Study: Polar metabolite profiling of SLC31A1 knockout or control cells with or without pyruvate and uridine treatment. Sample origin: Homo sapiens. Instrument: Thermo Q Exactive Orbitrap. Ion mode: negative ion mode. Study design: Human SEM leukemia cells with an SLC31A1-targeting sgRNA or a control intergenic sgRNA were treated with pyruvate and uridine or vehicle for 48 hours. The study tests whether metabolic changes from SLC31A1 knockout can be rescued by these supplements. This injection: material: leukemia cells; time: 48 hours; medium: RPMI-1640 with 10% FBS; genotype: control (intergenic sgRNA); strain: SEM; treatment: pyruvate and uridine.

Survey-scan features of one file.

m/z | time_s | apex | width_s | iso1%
220.940 | 687 | 5.2e6 | 12 | 4
148.955 | 687 | 1.9e6 | 14 | -
88.988 | 693 | 4.8e7 | 8 | -
138.020 | 696 | 2.6e6 | 17 | -
154.014 | 703 | 2.3e6 | 17 | -
213.982 | 704 | 1.8e6 | 20 | 8
88.988 | 706 | 1.6e7 | 11 | -
442.018 | 707 | 2.6e6 | 14 | -
122.991 | 712 | 1.9e6 | 17 | -
197.987 | 713 | 2.2e8 | 15 | 7
152.989 | 713 | 4.6e6 | 17 | 15
153.997 | 715 | 1.3e8 | 18 | 6
191.020 | 715 | 1.7e7 | 18 | 6
123.999 | 715 | 1.5e7 | 18 | 7
106.996 | 715 | 1.2e7 | 14 | 6
108.004 | 715 | 1.9e6 | 15 | 9
169.992 | 715 | 1.7e6 | 168 | -
138.020 | 716 | 2.8e6 | 8 | -
135.030 | 722 | 1.9e6 | 347 | -
363.038 | 722 | 1.9e6 | 20 | -
129.019 | 724 | 2.4e6 | 18 | -
381.049 | 727 | 5.7e6 | 16 | 13
138.020 | 729 | 2.7e6 | 15 | -
173.009 | 729 | 1.5e6 | 17 | -
129.019 | 730 | 2.7e6 | 9 | -
319.031 | 733 | 1.6e6 | 13 | 14
116.983 | 747 | 3.9e6 | 20 | 4
337.042 | 753 | 4.5e6 | 15 | -
394.966 | 755 | 9.0e6 | 3 | 15
394.966 | 761 | 7.6e6 | 3 | 18
347.026 | 762 | 1.1e7 | 16 | 13
189.004 | 764 | 4.1e6 | 14 | 7
337.042 | 779 | 3.7e6 | 27 | 12
145.014 | 784 | 1.6e6 | 165 | -
127.004 | 786 | 4.4e6 | 23 | 5
320.063 | 801 | 6.2e6 | 11 | 13
302.052 | 801 | 3.0e6 | 11 | 12
347.026 | 820 | 3.5e6 | 17 | 13
173.105 | 847 | 2.5e6 | 23 | -
94.981 | 871 | 3.6e6 | 14 | -
410.960 | 880 | 8.1e6 | 20 | 15
94.981 | 911 | 3.5e6 | 8 | -
94.981 | 916 | 3.5e6 | 9 | -
94.981 | 934 | 3.4e6 | 14 | 0
94.981 | 953 | 3.5e6 | 19 | -
94.981 | 964 | 3.3e6 | 12 | -
394.965 | 973 | 4.7e6 | 3 | 16
94.981 | 982 | 3.3e6 | 14 | -
94.981 | 998 | 3.3e6 | 11 | -
94.981 | 1006 | 3.3e6 | 25 | -
94.981 | 1066 | 4.2e6 | 100 | -
229.935 | 1067 | 1.8e6 | 30 | -
187.955 | 1067 | 1.6e6 | 29 | -
80.012 | 1069 | 3.0e6 | 10 | -
579.812 | 1069 | 1.8e6 | 15 | 11
145.984 | 1070 | 3.4e6 | 35 | -
202.953 | 1070 | 2.6e6 | 31 | -
791.744 | 1070 | 2.1e6 | 20 | -
122.968 | 1072 | 3.3e7 | 35 | -
100.986 | 1072 | 1.1e7 | 41 | -
930.694 | 1072 | 4.5e6 | 22 | 13
844.728 | 1072 | 1.6e6 | 20 | -
269.958 | 1073 | 3.0e6 | 29 | -
401.871 | 1073 | 2.7e6 | 23 | -
335.900 | 1073 | 1.8e6 | 26 | -
188.939 | 1073 | 3.2e7 | 32 | 2
665.781 | 1073 | 4.3e6 | 19 | 10
440.861 | 1074 | 2.3e7 | 25 | 5
367.883 | 1074 | 1.7e7 | 23 | 6
506.832 | 1074 | 1.4e7 | 24 | -
612.800 | 1074 | 1.4e7 | 23 | 9
685.779 | 1074 | 3.4e6 | 22 | 11
368.384 | 1074 | 1.6e6 | 23 | 64
294.904 | 1075 | 4.2e7 | 28 | 4
824.729 | 1075 | 8.6e6 | 22 | 12
314.900 | 1075 | 2.4e6 | 19 | -
401.370 | 1075 | 1.7e6 | 23 | 7
559.816 | 1076 | 3.3e6 | 19 | 9
162.960 | 1076 | 8.3e7 | 34 | 1
228.932 | 1076 | 7.3e7 | 30 | -
400.868 | 1076 | 5.5e7 | 25 | -
268.924 | 1076 | 2.4e7 | 28 | 3
347.886 | 1076 | 2.1e7 | 23 | -
546.824 | 1076 | 8.8e6 | 24 | -
718.764 | 1076 | 6.2e6 | 22 | -
632.796 | 1076 | 3.9e6 | 20 | -
204.971 | 1076 | 3.8e6 | 31 | -
738.760 | 1076 | 3.0e6 | 20 | -
771.748 | 1076 | 2.5e6 | 22 | 21
652.791 | 1076 | 2.3e6 | 22 | 19
376.907 | 1076 | 2.3e6 | 22 | -
348.388 | 1076 | 1.8e6 | 23 | -
310.935 | 1077 | 2.8e6 | 26 | 5
359.892 | 1077 | 1.8e6 | 23 | -
334.896 | 1078 | 4.8e7 | 26 | -
270.942 | 1078 | 3.1e6 | 28 | -
293.920 | 1078 | 2.2e6 | 22 | 19
416.900 | 1078 | 1.8e6 | 22 | -
144.976 | 1078 | 1.5e6 | 24 | -
253.927 | 1078 | 1.5e6 | 28 | -
166.957 | 1079 | 1.3e7 | 35 | -
309.951 | 1079 | 1.8e6 | 26 | 8
203.987 | 1081 | 1.9e6 | 34 | -
456.835 | 1094 | 1.9e6 | 12 | -
416.842 | 1095 | 3.5e6 | 13 | -
310.878 | 1098 | 5.2e6 | 16 | 4
350.871 | 1098 | 3.6e6 | 15 | 3
244.906 | 1098 | 7.8e6 | 20 | 2
204.913 | 1101 | 8.8e6 | 26 | -
178.934 | 1101 | 5.1e6 | 26 | 2
432.816 | 1101 | 1.6e6 | 18 | 6
326.852 | 1103 | 2.7e6 | 20 | 3
366.845 | 1103 | 1.7e6 | 20 | 5
182.931 | 1103 | 2.6e6 | 29 | -
138.942 | 1104 | 4.2e6 | 29 | 1
260.880 | 1106 | 3.4e6 | 21 | -
220.887 | 1107 | 4.6e6 | 21 | 2
116.960 | 1107 | 3.7e6 | 27 | -
95.986 | 1107 | 1.7e6 | 26 | -
94.981 | 1144 | 2.9e6 | 6 | -
94.981 | 1162 | 2.8e6 | 9 | -
94.981 | 1185 | 2.8e6 | 25 | -
